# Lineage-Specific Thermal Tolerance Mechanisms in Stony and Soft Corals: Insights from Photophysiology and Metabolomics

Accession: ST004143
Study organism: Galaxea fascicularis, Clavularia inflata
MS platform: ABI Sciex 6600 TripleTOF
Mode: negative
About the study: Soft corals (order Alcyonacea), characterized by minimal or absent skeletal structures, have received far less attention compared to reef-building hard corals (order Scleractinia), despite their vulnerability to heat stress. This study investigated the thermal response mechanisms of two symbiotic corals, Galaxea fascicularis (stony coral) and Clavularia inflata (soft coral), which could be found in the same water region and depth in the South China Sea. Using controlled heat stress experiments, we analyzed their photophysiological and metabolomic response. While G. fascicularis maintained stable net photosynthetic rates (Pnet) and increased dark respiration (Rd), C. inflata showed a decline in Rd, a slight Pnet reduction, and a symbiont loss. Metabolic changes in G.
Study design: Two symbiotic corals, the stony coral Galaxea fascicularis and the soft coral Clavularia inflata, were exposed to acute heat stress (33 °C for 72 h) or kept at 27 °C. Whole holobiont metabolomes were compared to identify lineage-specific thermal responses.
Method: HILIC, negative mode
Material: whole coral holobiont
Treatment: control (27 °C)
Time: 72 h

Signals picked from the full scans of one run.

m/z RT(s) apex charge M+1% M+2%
309.043 282 2.3e3 - - -
312.007 282 1.8e3 - - -
185.022 282 3.2e3 - - -
260.022 282 3.1e3 - - -
176.000 283 3.1e3 - - -
464.106 283 1.9e3 - - -
124.007 284 3.0e4 1 3 5
283.028 284 5.0e3 1 20 -
79.957 284 3.6e3 - - -
335.062 284 3.1e3 - - -
389.204 284 2.2e3 - - -
232.119 284 1.9e3 - - -
268.997 284 3.2e4 1 8 -
128.035 284 2.1e4 1 6 -
367.105 284 1.2e4 - - -
586.319 284 8.3e3 1 28 -
366.107 284 3.0e3 - - -
189.040 284 2.7e3 - - -
368.114 284 2.7e3 - - -
242.050 284 2.6e3 - - -
308.098 284 2.0e3 - - -
285.042 284 2.0e3 - - -
359.192 284 1.8e3 - - -
215.033 284 1.8e3 - - -
369.120 285 5.4e3 1 12 -
181.071 285 4.8e3 - - -
1185.659 286 3.3e3 1 63 28
158.044 286 2.6e3 - - -
663.277 287 5.7e3 1 40 -
206.049 287 3.9e3 - - -
114.936 288 3.6e3 - - -
515.283 288 2.2e3 - - -
193.035 288 2.2e3 - - -
253.093 288 3.1e4 1 10 2
316.088 288 9.9e3 1 7 -
218.103 288 4.3e3 1 8 -
289.069 288 3.9e3 - - -
441.141 288 3.5e3 - - -
313.114 289 1.0e4 1 10 -
295.060 289 8.9e3 1 12 6
